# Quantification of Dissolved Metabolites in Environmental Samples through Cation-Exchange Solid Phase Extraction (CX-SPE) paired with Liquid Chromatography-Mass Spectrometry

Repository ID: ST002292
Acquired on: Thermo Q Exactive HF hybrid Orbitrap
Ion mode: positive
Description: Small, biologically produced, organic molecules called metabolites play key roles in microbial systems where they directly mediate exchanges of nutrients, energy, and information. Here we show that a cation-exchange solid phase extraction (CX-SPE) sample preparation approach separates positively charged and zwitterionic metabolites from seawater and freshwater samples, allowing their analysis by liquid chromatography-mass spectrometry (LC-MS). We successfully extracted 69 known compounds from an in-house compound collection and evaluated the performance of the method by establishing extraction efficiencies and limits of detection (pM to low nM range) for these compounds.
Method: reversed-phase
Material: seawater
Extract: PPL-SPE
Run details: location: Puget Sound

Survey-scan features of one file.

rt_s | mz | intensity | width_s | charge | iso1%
38 | 184.986 | 4.2e6 | 1 | - | -
38 | 141.983 | 3.8e6 | 1 | - | -
38 | 113.964 | 3.7e6 | 1 | - | -
38 | 143.049 | 3.6e6 | 2 | - | -
38 | 225.987 | 3.5e6 | 1 | - | -
38 | 150.014 | 3.5e6 | 2 | - | -
38 | 190.979 | 3.1e6 | 1 | - | -
38 | 181.072 | 3.0e6 | 1 | - | -
38 | 147.516 | 2.7e6 | 1 | - | -
38 | 185.023 | 2.5e6 | 1 | - | -
38 | 323.091 | 2.2e6 | 1 | - | -
38 | 255.944 | 2.0e6 | 1 | - | -
38 | 192.976 | 1.8e6 | 1 | - | -
38 | 218.990 | 1.7e6 | 1 | - | -
38 | 166.071 | 1.7e6 | 1 | - | -
38 | 147.031 | 1.6e6 | 2 | - | -
38 | 278.027 | 1.6e6 | 1 | - | -
38 | 182.948 | 1.6e6 | 1 | - | -
38 | 130.492 | 1.6e6 | 1 | - | -
38 | 99.513 | 1.6e6 | 2 | - | -
38 | 222.545 | 1.5e6 | 1 | - | -
38 | 186.981 | 1.5e6 | 1 | - | -
38 | 174.954 | 1.4e6 | 1 | - | -
38 | 129.979 | 1.4e6 | 2 | - | -
38 | 111.522 | 1.3e6 | 1 | - | -
38 | 105.492 | 1.2e6 | 1 | - | -
38 | 171.043 | 1.2e6 | 2 | - | -
38 | 237.021 | 1.2e6 | 1 | - | -
38 | 98.512 | 1.1e6 | 2 | - | -
38 | 132.531 | 9.2e5 | 1 | - | -
38 | 98.995 | 9.0e5 | 1 | - | -
38 | 113.017 | 7.9e5 | 2 | - | -
38 | 294.931 | 7.2e5 | 1 | - | -
38 | 254.987 | 3.6e7 | 1 | 1 | 23
38 | 182.033 | 3.4e7 | 2 | 1 | 13
38 | 141.006 | 3.2e7 | 2 | 1 | 4
38 | 270.964 | 7.5e6 | 1 | - | -
38 | 100.025 | 4.8e6 | 2 | - | -
38 | 233.960 | 4.0e6 | 1 | - | -
38 | 258.982 | 3.5e6 | 1 | - | -
38 | 272.962 | 3.3e6 | 2 | - | -
38 | 99.980 | 2.1e6 | 1 | - | -
38 | 235.956 | 1.7e6 | 1 | - | -
38 | 186.028 | 1.6e6 | 1 | - | -
38 | 185.031 | 1.4e6 | 1 | - | -
38 | 115.958 | 8.2e5 | 1 | - | -
38 | 159.017 | 1.0e7 | 2 | 1 | 10
38 | 244.958 | 9.7e6 | 1 | - | -
38 | 246.955 | 9.1e6 | 1 | - | -
38 | 260.936 | 4.3e6 | 1 | - | -
38 | 262.933 | 2.9e6 | 1 | - | -
38 | 248.952 | 2.6e6 | 1 | - | -
38 | 117.991 | 2.3e6 | 2 | - | -
38 | 119.988 | 6.7e5 | 2 | - | -
38 | 273.916 | 5.6e5 | 1 | - | -
39 | 198.965 | 1.7e6 | 2 | - | -
39 | 252.887 | 8.9e5 | 1 | - | -
39 | 183.945 | 7.5e5 | 2 | - | -
39 | 304.914 | 7.0e5 | 2 | - | -
39 | 321.846 | 5.5e5 | 1 | - | -
39 | 262.915 | 5.2e5 | 2 | - | -
39 | 217.894 | 1.4e6 | 2 | - | -
39 | 176.868 | 1.3e6 | 2 | - | -
39 | 200.962 | 1.2e6 | 2 | - | -
39 | 242.858 | 1.1e6 | 2 | - | -
39 | 157.939 | 1.1e6 | 2 | - | -
39 | 358.775 | 7.9e5 | 2 | - | -
39 | 184.899 | 7.8e5 | 2 | - | -
39 | 159.936 | 7.6e5 | 2 | - | -
39 | 173.916 | 7.5e5 | 2 | - | -
39 | 186.897 | 6.6e5 | 2 | - | -
39 | 231.875 | 6.6e5 | 2 | - | -
39 | 310.845 | 6.2e5 | 2 | - | -
39 | 190.848 | 6.2e5 | 2 | - | -
39 | 311.817 | 5.5e5 | 1 | - | -
39 | 175.949 | 5.3e5 | 2 | - | -
39 | 396.737 | 5.2e5 | 1 | - | -
39 | 214.943 | 5.2e5 | 2 | - | -
39 | 175.913 | 5.1e5 | 2 | - | -
39 | 292.785 | 4.0e6 | 2 | 1 | 9
39 | 350.744 | 3.2e6 | 2 | 1 | 14
39 | 290.788 | 2.3e6 | 2 | 1 | 12
39 | 234.826 | 2.1e6 | 2 | 1 | 11
39 | 408.702 | 2.1e6 | 2 | - | -
39 | 302.814 | 1.7e6 | 2 | - | -
39 | 360.772 | 1.6e6 | 2 | - | -
39 | 348.746 | 1.5e6 | 2 | - | -
39 | 275.853 | 1.4e6 | 2 | - | -
39 | 232.829 | 1.4e6 | 2 | - | -
39 | 354.738 | 1.3e6 | 2 | - | -
39 | 528.614 | 1.2e6 | 2 | - | -
39 | 215.897 | 1.2e6 | 2 | - | -
39 | 362.769 | 1.1e6 | 2 | - | -
39 | 300.817 | 1.1e6 | 2 | - | -
39 | 296.779 | 1.0e6 | 2 | - | -
39 | 418.731 | 1.0e6 | 2 | - | -
39 | 174.871 | 9.9e5 | 2 | - | -
39 | 420.728 | 9.8e5 | 2 | - | -
39 | 304.811 | 9.7e5 | 2 | - | -
39 | 308.763 | 9.2e5 | 2 | - | -
39 | 273.856 | 9.1e5 | 2 | - | -
39 | 250.804 | 9.0e5 | 2 | - | -
39 | 277.850 | 8.8e5 | 2 | - | -
39 | 476.690 | 8.1e5 | 2 | - | -
39 | 406.705 | 7.8e5 | 2 | - | -
39 | 478.687 | 7.5e5 | 2 | - | -
39 | 248.807 | 6.9e5 | 2 | - | -
39 | 530.610 | 6.8e5 | 2 | - | -
39 | 424.680 | 6.8e5 | 2 | - | -
39 | 536.646 | 6.5e5 | 2 | - | -
39 | 192.845 | 6.3e5 | 2 | - | -
39 | 310.760 | 6.1e5 | 2 | - | -
39 | 366.722 | 6.0e5 | 2 | - | -
39 | 306.766 | 5.9e5 | 2 | - | -
39 | 594.604 | 5.7e5 | 2 | - | -
39 | 368.719 | 5.7e5 | 2 | - | -
39 | 416.734 | 5.5e5 | 2 | - | -
39 | 252.801 | 5.5e5 | 2 | - | -
39 | 480.684 | 5.4e5 | 2 | - | -
39 | 233.872 | 5.2e5 | 2 | - | -
39 | 219.891 | 5.2e5 | 2 | - | -
40 | 410.699 | 2.1e6 | 2 | - | -
40 | 526.617 | 1.4e6 | 2 | - | -
40 | 468.658 | 1.4e6 | 2 | - | -
40 | 412.696 | 1.3e6 | 2 | - | -
40 | 466.661 | 1.1e6 | 2 | - | -
40 | 524.620 | 1.1e6 | 2 | - | -
40 | 470.655 | 9.5e5 | 2 | - | -
40 | 584.575 | 8.5e5 | 2 | - | -
40 | 586.573 | 7.4e5 | 2 | - | -
40 | 582.578 | 6.6e5 | 2 | - | -
40 | 642.534 | 6.2e5 | 2 | - | -
40 | 702.489 | 6.2e5 | 2 | - | -
40 | 700.493 | 6.1e5 | 2 | - | -
40 | 426.677 | 6.0e5 | 2 | - | -
40 | 704.486 | 5.5e5 | 2 | - | -
40 | 222.879 | 5.5e5 | 5 | - | -
40 | 484.635 | 5.5e5 | 2 | - | -
40 | 644.531 | 5.4e5 | 2 | - | -
40 | 318.773 | 1.9e6 | 2 | - | -
40 | 142.901 | 5.7e5 | 2 | - | -
40 | 256.821 | 1.4e7 | 2 | - | -
40 | 254.824 | 1.1e7 | 2 | - | -
40 | 314.779 | 1.1e7 | 2 | - | -
40 | 372.738 | 8.3e6 | 2 | - | -
40 | 196.865 | 7.3e6 | 2 | - | -
40 | 198.862 | 7.3e6 | 2 | - | -
40 | 316.776 | 7.0e6 | 2 | - | -
40 | 258.818 | 7.0e6 | 2 | - | -
40 | 432.694 | 6.9e6 | 2 | - | -
40 | 430.697 | 6.8e6 | 2 | - | -
40 | 374.735 | 6.6e6 | 2 | - | -
40 | 312.782 | 5.9e6 | 2 | - | -
40 | 138.906 | 5.6e6 | 2 | - | -
40 | 490.652 | 4.8e6 | 2 | - | -
40 | 488.655 | 4.1e6 | 2 | - | -
40 | 370.741 | 3.9e6 | 2 | - | -
40 | 140.904 | 3.8e6 | 2 | - | -
40 | 434.691 | 3.5e6 | 2 | - | -
40 | 548.611 | 3.4e6 | 2 | - | -
40 | 492.649 | 3.1e6 | 2 | - | -
40 | 428.700 | 3.0e6 | 2 | - | -
40 | 376.732 | 2.9e6 | 2 | - | -
40 | 606.570 | 2.5e6 | 2 | - | -
40 | 546.614 | 2.4e6 | 2 | - | -
40 | 550.608 | 2.3e6 | 2 | - | -
40 | 200.859 | 2.3e6 | 2 | - | -
40 | 608.567 | 2.2e6 | 2 | - | -
40 | 604.573 | 1.9e6 | 2 | - | -
40 | 782.442 | 1.6e6 | 2 | - | -
40 | 664.528 | 1.6e6 | 2 | - | -
40 | 486.658 | 1.6e6 | 2 | - | -
40 | 260.815 | 1.4e6 | 2 | - | -
40 | 610.564 | 1.4e6 | 2 | - | -
40 | 552.605 | 1.3e6 | 2 | - | -
40 | 388.712 | 1.3e6 | 2 | - | -
40 | 666.525 | 1.2e6 | 2 | - | -
40 | 784.440 | 1.2e6 | 2 | - | -
40 | 494.647 | 1.2e6 | 2 | - | -
40 | 270.798 | 1.0e6 | 2 | - | -
40 | 780.445 | 1.0e6 | 2 | - | -
40 | 436.688 | 1.0e6 | 2 | - | -
40 | 448.668 | 9.8e5 | 2 | - | -
40 | 544.617 | 8.9e5 | 2 | - | -
40 | 662.531 | 8.6e5 | 2 | - | -
40 | 332.750 | 7.9e5 | 2 | - | -
40 | 668.522 | 7.8e5 | 2 | - | -
40 | 504.630 | 7.2e5 | 2 | - | -
40 | 328.756 | 7.1e5 | 2 | - | -
40 | 378.729 | 7.0e5 | 2 | - | -
40 | 508.624 | 6.7e5 | 2 | - | -
40 | 786.437 | 6.7e5 | 2 | - | -
40 | 564.586 | 6.7e5 | 2 | - | -
40 | 386.715 | 6.6e5 | 2 | - | -
40 | 450.665 | 6.6e5 | 2 | - | -
40 | 724.484 | 6.5e5 | 2 | - | -
40 | 566.583 | 5.7e5 | 2 | - | -
40 | 722.487 | 5.5e5 | 2 | - | -
40 | 602.575 | 5.4e5 | 2 | - | -
40 | 778.448 | 5.2e5 | 2 | - | -
41 | 96.922 | 2.6e6 | 3 | - | -
41 | 272.795 | 1.4e6 | 2 | - | -
41 | 534.602 | 1.3e6 | 2 | - | -
41 | 330.753 | 1.2e6 | 2 | - | -
41 | 390.709 | 1.1e6 | 2 | - | -
41 | 532.606 | 1.0e6 | 2 | - | -
41 | 446.671 | 9.7e5 | 2 | - | -
41 | 536.600 | 9.6e5 | 2 | - | -
41 | 592.561 | 9.0e5 | 2 | - | -
41 | 420.682 | 8.8e5 | 2 | - | -
41 | 506.627 | 8.7e5 | 2 | - | -
41 | 98.919 | 8.7e5 | 3 | - | -
41 | 650.520 | 7.8e5 | 2 | - | -
41 | 594.558 | 7.6e5 | 2 | - | -
41 | 652.517 | 7.1e5 | 2 | - | -
41 | 274.792 | 7.0e5 | 2 | - | -
41 | 590.564 | 6.4e5 | 2 | - | -
41 | 414.692 | 6.2e5 | 3 | - | -
41 | 826.392 | 5.7e5 | 1 | - | -
41 | 622.543 | 5.2e5 | 2 | - | -
41 | 562.588 | 5.1e5 | 2 | - | -
41 | 392.706 | 5.1e5 | 2 | - | -
41 | 358.729 | 2.0e6 | 2 | - | -
41 | 360.726 | 1.8e6 | 2 | - | -
41 | 440.726 | 1.7e6 | 3 | - | -
41 | 476.644 | 1.6e6 | 2 | - | -
41 | 418.685 | 1.6e6 | 2 | - | -
41 | 416.688 | 1.6e6 | 2 | - | -
41 | 300.771 | 1.5e6 | 2 | - | -
41 | 474.647 | 1.5e6 | 2 | - | -
41 | 442.723 | 1.4e6 | 3 | - | -
41 | 498.684 | 1.2e6 | 3 | - | -
41 | 242.812 | 1.1e6 | 3 | - | -
41 | 500.681 | 1.0e6 | 3 | - | -
41 | 478.641 | 1.0e6 | 2 | - | -
41 | 298.773 | 9.5e5 | 2 | - | -
41 | 240.815 | 9.4e5 | 2 | - | -
41 | 302.768 | 8.7e5 | 2 | - | -
41 | 558.640 | 8.6e5 | 3 | - | -
41 | 356.732 | 8.0e5 | 2 | - | -
41 | 556.643 | 7.4e5 | 2 | - | -
41 | 362.724 | 6.6e5 | 2 | - | -
41 | 444.720 | 5.6e5 | 2 | - | -
41 | 502.678 | 5.6e5 | 2 | - | -
41 | 560.637 | 5.5e5 | 2 | - | -
41 | 616.599 | 5.4e5 | 2 | - | -
41 | 496.687 | 5.4e5 | 3 | - | -
41 | 244.810 | 5.2e5 | 3 | - | -
41 | 236.072 | 9.9e6 | 4 | 1 | 11
41 | 206.894 | 6.8e6 | 3 | - | -
41 | 208.891 | 4.3e6 | 3 | - | -
41 | 126.895 | 3.6e6 | 3 | - | -
41 | 124.898 | 3.4e6 | 3 | - | -
41 | 266.850 | 3.2e6 | 2 | - | -
41 | 264.853 | 3.0e6 | 2 | - | -
41 | 324.808 | 2.7e6 | 3 | - | -
41 | 382.767 | 2.5e6 | 3 | - | -
41 | 322.811 | 2.1e6 | 3 | - | -
41 | 392.796 | 1.9e6 | 1 | - | -
41 | 380.770 | 1.7e6 | 3 | - | -
41 | 384.764 | 1.6e6 | 3 | - | -
41 | 277.098 | 1.4e6 | 4 | 1 | 15
41 | 334.837 | 1.4e6 | 2 | - | -
41 | 326.805 | 1.3e6 | 3 | - | -
41 | 332.840 | 1.3e6 | 2 | - | -
41 | 390.798 | 1.2e6 | 1 | - | -
41 | 450.754 | 1.1e6 | 1 | - | -
41 | 268.847 | 1.0e6 | 2 | - | -
41 | 438.728 | 8.8e5 | 3 | - | -
41 | 394.793 | 8.1e5 | 1 | - | -
41 | 148.935 | 7.8e5 | 2 | - | -
41 | 252.841 | 7.8e5 | 2 | - | -
41 | 508.713 | 7.6e5 | 1 | - | -
41 | 452.751 | 7.2e5 | 1 | - | -
41 | 448.757 | 7.2e5 | 1 | - | -
41 | 368.758 | 6.7e5 | 2 | - | -
41 | 426.717 | 6.6e5 | 1 | - | -
41 | 510.710 | 6.6e5 | 1 | - | -
41 | 210.888 | 6.1e5 | 3 | - | -
41 | 460.783 | 5.8e5 | 2 | - | -
41 | 222.868 | 5.6e5 | 3 | - | -
41 | 386.761 | 5.5e5 | 2 | - | -
41 | 568.669 | 5.4e5 | 2 | - | -
41 | 250.843 | 5.4e5 | 2 | - | -
41 | 252.045 | 5.2e5 | 2 | - | -
41 | 566.672 | 5.2e5 | 2 | - | -
41 | 216.923 | 9.8e6 | 2 | - | -
41 | 226.951 | 3.7e6 | 1 | - | -
41 | 218.920 | 3.2e6 | 2 | - | -
41 | 90.977 | 2.9e6 | 1 | - | -
41 | 185.042 | 2.5e6 | 2 | - | -
41 | 158.964 | 2.2e6 | 1 | - | -
41 | 274.881 | 1.3e6 | 2 | - | -
41 | 400.827 | 9.7e5 | 1 | - | -
41 | 157.170 | 9.4e5 | 2 | - | -
41 | 342.869 | 9.0e5 | 1 | - | -
41 | 276.878 | 8.8e5 | 2 | - | -
41 | 157.047 | 6.9e5 | 2 | - | -
41 | 144.063 | 5.2e5 | 1 | - | -
42 | 233.913 | 7.4e5 | 1 | - | -
42 | 291.871 | 7.3e5 | 1 | - | -
42 | 174.011 | 5.5e5 | 3 | - | -
42 | 293.868 | 5.1e5 | 1 | - | -
42 | 107.967 | 3.9e6 | 2 | - | -
42 | 281.843 | 2.1e6 | 2 | - | -
42 | 283.840 | 1.9e6 | 2 | - | -
42 | 122.081 | 1.6e6 | 3 | - | -
42 | 341.798 | 1.3e6 | 2 | - | -
42 | 223.884 | 1.3e6 | 2 | - | -
42 | 399.757 | 1.1e6 | 2 | - | -
42 | 165.926 | 1.0e6 | 2 | - | -
42 | 339.801 | 1.0e6 | 2 | - | -
42 | 225.881 | 8.9e5 | 2 | - | -
42 | 457.716 | 7.4e5 | 2 | - | -
42 | 285.837 | 7.1e5 | 1 | - | -
42 | 401.754 | 7.1e5 | 2 | - | -
42 | 343.795 | 6.5e5 | 2 | - | -
42 | 459.713 | 6.3e5 | 2 | - | -
42 | 397.760 | 6.2e5 | 2 | - | -
42 | 368.818 | 5.5e5 | 1 | - | -
42 | 93.022 | 2.0e7 | 9 | - | -
42 | 377.146 | 6.7e6 | 3 | - | -
42 | 164.921 | 2.5e6 | 6 | - | -
42 | 435.105 | 1.6e6 | 3 | - | -
42 | 376.142 | 8.4e5 | 4 | - | -
42 | 126.983 | 6.7e5 | 5 | - | -
42 | 308.862 | 6.5e5 | 2 | - | -
42 | 250.903 | 5.4e5 | 2 | - | -
42 | 366.820 | 5.3e5 | 1 | - | -
43 | 95.019 | 7.7e6 | 8 | - | -
43 | 150.113 | 6.2e5 | 2 | - | -
43 | 142.939 | 8.6e5 | 3 | - | -
44 | 212.074 | 2.6e6 | 13 | 1 | 10
44 | 353.056 | 9.7e5 | 2 | 1 | 14
44 | 269.125 | 6.2e5 | 6 | - | -
44 | 372.191 | 9.7e5 | 3 | - | -
44 | 184.003 | 6.0e5 | 3 | - | -
44 | 158.003 | 3.3e6 | 2 | 1 | 5
44 | 102.092 | 2.1e6 | 12 | - | -
45 | 126.137 | 6.2e5 | 2 | - | -
45 | 158.027 | 4.2e6 | 209 | - | -
46 | 182.015 | 6.4e6 | 5 | 1 | 1
46 | 181.011 | 2.0e8 | 5 | 1 | 0
46 | 158.003 | 3.6e6 | 2 | - | -
46 | 180.008 | 3.3e6 | 5 | - | -
46 | 361.016 | 8.8e5 | 3 | - | -
46 | 130.008 | 1.9e6 | 9 | 1 | 4
46 | 169.072 | 8.3e5 | 6 | - | -
46 | 172.956 | 6.2e5 | 10 | - | -
47 | 143.040 | 4.3e6 | 5 | 1 | 4
47 | 120.024 | 4.2e6 | 4 | 1 | 2
47 | 202.993 | 2.7e6 | 3 | 1 | 3
47 | 102.034 | 2.8e6 | 9 | - | -
47 | 118.123 | 2.3e6 | 4 | 1 | 6
47 | 127.073 | 1.7e6 | 3 | - | -
47 | 110.020 | 1.5e6 | 9 | - | -
47 | 154.990 | 1.5e6 | 10 | 1 | 6
47 | 148.019 | 1.2e6 | 8 | - | -
47 | 102.013 | 9.1e5 | 6 | - | -
47 | 139.018 | 9.0e5 | 9 | - | -
47 | 188.062 | 8.5e5 | 8 | 2 | 18
47 | 176.013 | 7.9e5 | 10 | - | -
47 | 151.062 | 7.2e5 | 6 | - | -
47 | 113.964 | 2.4e6 | 206 | 1 | 3
47 | 129.052 | 5.1e5 | 8 | - | -
48 | 182.985 | 8.3e5 | 506 | - | -
48 | 375.038 | 2.5e6 | 3 | 1 | 11
48 | 237.032 | 1.7e6 | 3 | 2 | 14
49 | 353.056 | 3.6e7 | 4 | 1 | 11
49 | 352.059 | 9.9e5 | 4 | - | -
49 | 216.518 | 8.4e5 | 3 | - | -
49 | 141.047 | 1.4e6 | 3 | - | -
49 | 225.523 | 9.3e5 | 3 | - | -
51 | 116.107 | 1.3e6 | 6 | 1 | 7
51 | 158.961 | 7.7e5 | 7 | - | -
53 | 141.074 | 1.8e7 | 3 | 1 | 7
53 | 142.080 | 5.6e6 | 3 | 1 | 5
53 | 138.055 | 5.1e5 | 4 | - | -
53 | 141.001 | 2.5e6 | 209 | - | -
53 | 210.059 | 6.2e5 | 178 | - | -
53 | 95.050 | 5.8e6 | 191 | 1 | 6
53 | 159.969 | 5.1e5 | 126 | - | -
54 | 133.099 | 3.1e6 | 3 | 1 | 6
54 | 506.140 | 5.2e5 | 1 | - | -
54 | 153.074 | 2.2e7 | 2 | 1 | 5
54 | 171.084 | 2.1e7 | 2 | 1 | 6
54 | 154.077 | 1.8e6 | 1 | 1 | 10
54 | 172.088 | 1.7e6 | 2 | - | -
54 | 160.133 | 1.4e6 | 1 | - | -
54 | 195.027 | 8.0e5 | 1 | - | -
54 | 132.102 | 4.5e6 | 2 | 1 | 6
54 | 102.128 | 2.2e6 | 2 | - | -
54 | 124.040 | 2.2e6 | 2 | - | -
54 | 152.071 | 1.5e6 | 2 | - | -
54 | 138.091 | 1.3e6 | 2 | - | -
54 | 196.097 | 6.9e5 | 2 | - | -
54 | 142.123 | 6.5e5 | 2 | - | -
54 | 130.050 | 5.2e5 | 2 | - | -
55 | 139.050 | 9.6e5 | 2 | - | -
55 | 110.060 | 7.7e5 | 2 | - | -
